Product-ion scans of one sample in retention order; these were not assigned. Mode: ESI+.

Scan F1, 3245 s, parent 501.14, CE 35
162.87,9%
303.10,7%
320.87,34%
324.89,13%
338.71,19%
457.34,100%
482.41,7%
483.19,21%

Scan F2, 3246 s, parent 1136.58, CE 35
941.74,91%
1102.78,56%
1107.11,100%

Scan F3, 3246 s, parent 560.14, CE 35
163.12,4%
349.05,100%
541.41,4%

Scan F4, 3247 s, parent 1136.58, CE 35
547.39,42%
891.47,88%
911.06,31%
957.42,53%
1107.63,100%

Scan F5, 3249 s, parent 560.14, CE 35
348.94,100%

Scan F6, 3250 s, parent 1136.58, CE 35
614.36,66%
697.07,90%
817.56,33%
999.03,36%
1093.75,100%

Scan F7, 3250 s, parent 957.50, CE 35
396.78,13%
559.13,31%
609.64,11%
671.25,42%
896.11,48%
938.81,100%

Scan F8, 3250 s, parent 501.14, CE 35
163.06,20%
201.06,11%
201.67,15%
285.13,14%
302.76,12%
303.97,13%
320.23,10%
326.05,26%
339.43,21%
346.66,9%
412.26,10%
415.20,10%
456.76,23%
457.43,32%
458.33,100%
483.26,37%
484.03,44%
485.43,12%

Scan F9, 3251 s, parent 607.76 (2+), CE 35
263.02,17%
343.34,19%
363.94,22%
366.27,20%
380.92,60%
387.37,18%
439.60,21%
475.49,16%
517.73,29%
523.29,100%
545.47,19%
567.03,84%
570.18,35%
588.86,18%
589.51,53%
595.20,18%
599.05,26%
667.78,14%

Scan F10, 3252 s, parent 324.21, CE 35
268.14,100%

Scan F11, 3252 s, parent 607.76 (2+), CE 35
285.67,31%
296.17,22%
307.15,23%
313.09,18%
323.53,31%
328.94,43%
381.05,99%
397.07,18%
505.65,18%
509.87,32%
522.94,46%
549.08,67%
566.70,55%
567.32,74%
570.74,21%
589.33,42%
590.18,25%
645.22,100%

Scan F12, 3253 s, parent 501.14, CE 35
178.80,18%
194.05,28%
230.34,18%
269.07,17%
270.23,16%
308.23,16%
310.22,20%
346.13,15%
380.32,14%
407.99,24%
427.24,24%
437.81,14%
438.78,14%
457.38,28%
458.33,100%
483.64,79%
484.29,76%
485.26,26%

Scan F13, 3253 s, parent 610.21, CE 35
303.25,24%
308.31,30%
311.10,90%
322.16,23%
329.02,28%
337.28,29%
343.38,28%
367.66,45%
385.50,48%
513.59,33%
523.45,23%
527.63,40%
528.49,29%
563.65,36%
566.79,41%
590.33,22%
591.13,100%
592.20,84%

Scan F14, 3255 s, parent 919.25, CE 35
287.03,100%

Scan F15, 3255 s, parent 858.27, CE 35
308.18,9%
353.06,3%
369.09,27%
422.97,6%
428.84,6%
483.07,8%
498.20,29%
558.08,100%
719.94,43%
839.85,3%

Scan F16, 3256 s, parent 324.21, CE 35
212.05,4%
268.12,100%

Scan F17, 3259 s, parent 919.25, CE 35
287.00,100%

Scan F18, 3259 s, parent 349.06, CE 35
122.98,8%
140.93,5%
145.03,4%
162.94,100%
168.91,83%
259.03,4%
269.10,5%
285.01,21%
287.09,6%
303.00,4%
313.02,24%
330.93,11%

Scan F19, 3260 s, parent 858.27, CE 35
308.02,4%
369.10,28%
423.01,8%
429.03,7%
483.07,4%
498.17,41%
558.09,100%
719.93,47%

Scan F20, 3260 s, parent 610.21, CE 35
239.24,19%
252.17,12%
349.35,11%
362.39,12%
406.89,15%
447.30,9%
455.98,24%
467.95,8%
471.31,9%
473.69,13%
517.19,8%
538.14,42%
552.45,14%
572.20,10%
578.75,45%
591.94,36%
592.70,100%
593.41,47%

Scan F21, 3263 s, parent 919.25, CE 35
287.10,100%

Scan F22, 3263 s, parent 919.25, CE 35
287.03,100%
288.16,26%

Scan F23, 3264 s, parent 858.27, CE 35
308.06,4%
353.03,4%
369.08,18%
423.02,8%
429.01,10%
498.07,27%
558.09,100%
719.98,50%
745.60,5%

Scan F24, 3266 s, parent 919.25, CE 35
286.97,100%
288.08,27%

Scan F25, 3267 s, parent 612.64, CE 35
208.95,45%
248.25,45%
287.19,23%
304.39,17%
356.07,17%
358.01,18%
367.63,43%
416.39,17%
433.44,21%
525.86,40%
549.22,21%
559.63,39%
569.59,50%
570.38,17%
571.96,22%
586.21,20%
594.40,100%
595.26,15%

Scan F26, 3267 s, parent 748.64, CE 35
427.49,20%
454.98,54%
492.44,59%
509.18,38%
525.38,29%
566.92,32%
575.72,56%
594.37,31%
602.53,100%
608.55,17%
617.14,20%
673.01,20%
699.38,20%
705.49,25%
712.22,85%
720.37,18%
729.98,76%
731.57,42%

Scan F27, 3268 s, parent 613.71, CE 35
342.40,28%
385.32,24%
422.21,28%
441.25,34%
465.00,24%
475.38,24%
476.02,29%
522.88,30%
530.31,25%
539.47,41%
541.13,39%
544.08,32%
552.13,31%
555.69,35%
578.21,50%
583.98,34%
595.10,100%
596.13,40%

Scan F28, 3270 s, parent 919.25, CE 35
287.00,100%
288.00,25%

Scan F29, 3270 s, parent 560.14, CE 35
349.05,100%

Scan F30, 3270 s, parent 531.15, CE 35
176.94,19%
266.38,10%
322.97,5%
351.39,11%
383.98,16%
397.05,12%
437.14,8%
440.68,8%
446.45,5%
449.23,6%
467.22,14%
486.97,5%
489.63,10%
494.01,6%
494.89,12%
499.37,11%
512.43,35%
513.25,100%

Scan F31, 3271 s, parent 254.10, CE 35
146.01,6%
175.96,3%
187.96,4%
194.12,3%
206.03,67%
217.98,21%
236.04,100%

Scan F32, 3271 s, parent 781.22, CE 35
246.90,35%
433.00,53%
464.18,54%
493.26,38%
501.38,35%
586.33,53%
600.21,26%
618.99,27%
627.28,28%
633.00,72%
635.56,61%
669.58,65%
677.38,100%
697.82,40%
737.64,69%
743.42,48%
753.76,37%
763.03,82%

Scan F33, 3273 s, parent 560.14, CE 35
169.06,4%
348.99,100%
362.80,3%

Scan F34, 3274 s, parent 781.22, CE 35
273.05,21%
338.88,38%
433.38,32%
442.89,100%
450.43,30%
515.22,34%
523.90,25%
540.76,62%
569.62,25%
583.01,27%
619.22,28%
625.88,36%
696.64,39%
706.83,44%
716.34,26%
734.65,38%
744.30,27%
745.39,26%

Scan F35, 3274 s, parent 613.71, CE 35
271.95,21%
395.37,25%
437.43,28%
440.86,20%
466.07,42%
467.21,62%
475.35,18%
491.05,100%
492.36,27%
493.55,25%
510.32,29%
549.14,30%
553.18,34%
560.29,18%
567.52,26%
575.96,20%
595.27,46%
596.20,21%

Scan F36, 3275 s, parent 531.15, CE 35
177.26,10%
201.02,15%
265.88,6%
300.89,6%
367.56,6%
369.15,17%
384.09,12%
390.97,17%
410.06,6%
411.22,7%
428.10,8%
461.35,7%
464.73,15%
469.03,12%
487.15,10%
499.08,14%
513.09,100%
513.78,6%

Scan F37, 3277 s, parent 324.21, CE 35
212.10,4%
268.10,100%

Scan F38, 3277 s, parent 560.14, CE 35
162.94,4%
256.86,3%
312.99,4%
348.96,100%
542.30,4%

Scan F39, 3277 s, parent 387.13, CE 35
174.83,6%
197.17,5%
206.94,100%
225.13,10%
233.02,4%
297.12,7%
315.01,7%
323.39,4%
324.35,6%
327.04,8%
341.11,9%
341.97,5%
343.16,5%
351.01,9%
357.12,10%
368.37,20%
369.13,86%
377.69,7%

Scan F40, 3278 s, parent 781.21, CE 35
474.65,100%
488.37,17%
557.31,45%
558.56,63%
568.61,98%
586.40,11%
619.14,27%
646.16,37%
646.89,15%
660.26,62%
667.19,13%
680.21,13%
684.32,37%
715.51,30%
744.91,25%
745.56,27%
762.54,46%
763.54,48%

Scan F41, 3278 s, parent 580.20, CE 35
332.96,38%
347.12,48%
347.96,29%
355.17,18%
372.64,18%
433.32,33%
440.11,20%
461.51,27%
491.44,26%
497.74,36%
500.04,16%
505.45,19%
534.12,61%
544.43,39%
561.50,62%
562.42,100%
563.29,20%
565.53,18%

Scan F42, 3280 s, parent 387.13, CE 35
206.96,100%
225.03,10%
255.14,5%
327.09,3%
349.33,5%
350.72,4%
351.45,4%
368.31,7%
368.99,73%
369.83,4%
379.38,3%

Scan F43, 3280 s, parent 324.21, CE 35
212.01,4%
268.12,100%

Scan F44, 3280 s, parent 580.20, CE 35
177.04,42%
315.35,15%
335.82,15%
345.57,29%
347.08,45%
369.11,20%
415.11,32%
421.60,28%
441.05,25%
451.02,25%
452.50,22%
454.68,47%
466.27,15%
485.57,42%
533.14,36%
561.14,53%
562.27,100%
563.45,24%

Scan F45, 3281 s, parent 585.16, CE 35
308.10,4%
361.14,28%
391.07,100%
437.23,4%
566.24,9%
567.33,11%

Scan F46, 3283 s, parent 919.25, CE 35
287.03,100%

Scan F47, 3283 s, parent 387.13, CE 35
175.11,5%
206.94,100%
224.88,9%
341.12,4%
342.14,3%
350.69,4%
367.48,3%
368.48,15%
369.16,48%
377.84,6%

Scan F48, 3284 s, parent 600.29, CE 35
178.98,52%
233.04,13%
244.95,4%
275.22,15%
291.08,3%
293.13,19%
308.11,100%
367.54,4%
368.18,23%
378.37,3%
453.29,93%
468.29,4%
471.10,29%
525.26,10%
581.55,3%
582.29,19%

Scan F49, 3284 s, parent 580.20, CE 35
223.04,31%
247.18,20%
287.18,28%
321.24,15%
332.44,22%
345.27,28%
347.20,20%
369.05,24%
372.22,23%
402.11,18%
433.16,39%
437.23,22%
481.82,19%
505.25,22%
515.82,21%
521.48,18%
562.30,100%
563.14,52%

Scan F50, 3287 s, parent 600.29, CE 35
178.91,57%
233.05,8%
245.02,4%
275.32,12%
291.04,11%
293.28,33%
308.13,100%
368.15,35%
453.35,97%
471.16,27%
525.36,7%
582.21,16%

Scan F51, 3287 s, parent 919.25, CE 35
287.03,100%

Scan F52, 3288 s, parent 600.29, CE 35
178.93,45%
179.86,14%
273.13,5%
275.23,7%
291.30,5%
292.24,5%
293.31,10%
294.22,21%
308.04,61%
309.15,51%
369.18,30%
453.16,27%
454.26,100%
471.47,4%
472.24,23%
526.38,11%
554.80,5%
583.33,20%

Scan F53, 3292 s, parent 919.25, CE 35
287.02,100%

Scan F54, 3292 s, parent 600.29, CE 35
179.01,48%
232.93,4%
275.33,14%
290.25,4%
291.15,3%
293.18,19%
308.13,81%
351.23,4%
368.10,30%
435.33,4%
453.31,100%
470.99,33%
581.54,6%
582.35,12%
583.22,3%

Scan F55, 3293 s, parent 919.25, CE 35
287.00,100%
288.01,35%
896.88,3%

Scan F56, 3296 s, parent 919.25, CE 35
287.05,100%
288.04,25%

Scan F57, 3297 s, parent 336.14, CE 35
121.89,67%
129.99,10%
183.70,7%
195.00,6%
206.51,12%
213.53,18%
226.52,12%
274.18,7%
275.55,100%
276.25,7%
277.22,6%
291.62,98%
292.24,11%
304.51,11%
305.20,12%
318.15,20%
319.14,6%
327.67,40%

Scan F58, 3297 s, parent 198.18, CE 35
66.85,20%
68.89,47%
71.89,19%
78.82,29%
80.86,46%
82.98,89%
92.93,54%
94.88,53%
96.94,100%
99.95,32%
106.98,79%
110.93,41%
113.83,37%
121.00,42%
124.99,22%
128.04,26%
152.02,27%
180.09,68%

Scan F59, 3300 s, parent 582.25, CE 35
179.01,3%
273.98,5%
286.97,12%
288.05,17%
295.02,7%
350.14,7%
389.25,5%
417.16,17%
435.11,100%
453.11,24%
507.24,15%
546.20,6%
564.19,14%

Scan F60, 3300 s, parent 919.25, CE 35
287.00,100%
288.08,30%

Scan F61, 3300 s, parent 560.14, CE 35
163.05,5%
348.97,100%

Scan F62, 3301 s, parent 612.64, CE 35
343.13,20%
378.96,43%
383.16,16%
413.34,24%
427.09,38%
439.18,19%
482.97,18%
497.00,29%
503.13,17%
537.00,30%
551.39,22%
553.35,18%
558.21,19%
566.70,39%
569.54,35%
576.02,23%
594.20,96%
595.05,100%

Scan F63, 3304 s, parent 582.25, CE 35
273.40,3%
274.21,6%
287.01,12%
288.11,13%
295.06,7%
350.14,5%
389.44,5%
417.16,13%
435.16,100%
453.04,22%
507.31,12%
546.23,7%
564.06,16%

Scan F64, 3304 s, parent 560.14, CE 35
162.98,3%
169.00,4%
348.95,100%
542.06,5%

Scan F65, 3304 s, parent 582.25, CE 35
274.18,7%
288.38,7%
289.25,4%
295.17,5%
351.12,4%
389.22,8%
390.25,5%
417.26,5%
418.05,6%
435.15,100%
436.14,55%
453.15,22%
454.22,9%
507.34,7%
508.28,8%
546.06,7%
564.23,14%
565.24,17%

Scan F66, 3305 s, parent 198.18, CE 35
68.80,50%
71.96,20%
78.90,23%
80.88,45%
82.90,100%
85.85,23%
92.85,40%
94.89,58%
96.93,100%
99.98,39%
106.92,65%
110.99,36%
113.95,30%
121.00,54%
128.12,24%
142.13,23%
151.97,23%
180.04,52%

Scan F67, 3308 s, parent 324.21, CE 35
268.12,100%

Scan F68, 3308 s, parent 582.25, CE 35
274.10,7%
286.95,18%
288.15,19%
294.97,5%
308.04,3%
350.08,4%
389.27,7%
417.13,12%
435.15,100%
436.01,3%
453.19,23%
507.26,14%
546.32,6%
563.48,6%
564.34,13%

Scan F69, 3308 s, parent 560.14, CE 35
162.99,3%
348.98,100%

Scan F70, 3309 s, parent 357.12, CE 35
176.95,53%
195.00,4%
217.20,3%
245.18,3%
283.41,4%
311.05,7%
321.26,8%
338.55,16%
339.30,100%
348.50,3%

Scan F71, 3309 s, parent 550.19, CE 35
176.93,29%
215.06,16%
249.14,14%
255.23,15%
313.20,19%
320.31,14%
338.93,68%
357.11,15%
369.06,27%
388.29,16%
449.29,32%
470.34,20%
472.27,24%
500.09,43%
503.81,26%
531.19,31%
532.24,100%
540.47,42%

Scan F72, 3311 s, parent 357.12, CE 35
177.00,36%
195.09,8%
310.99,3%
315.91,3%
321.25,10%
339.04,100%

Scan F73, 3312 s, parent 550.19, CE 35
177.16,59%
197.09,34%
296.67,33%
338.34,43%
357.27,58%
392.10,49%
397.23,32%
418.36,55%
419.40,41%
425.99,40%
449.03,52%
482.21,31%
490.32,51%
501.93,46%
505.31,50%
514.65,48%
531.54,100%
532.20,81%

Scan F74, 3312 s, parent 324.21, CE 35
212.06,3%
268.13,100%

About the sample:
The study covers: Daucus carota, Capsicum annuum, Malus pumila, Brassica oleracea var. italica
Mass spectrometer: LTQ-FT (Thermo Fisher Scientific)
This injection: organism: Daucus carota; isolate: KDRI2022_SE62_KP004; tissue: root
Project: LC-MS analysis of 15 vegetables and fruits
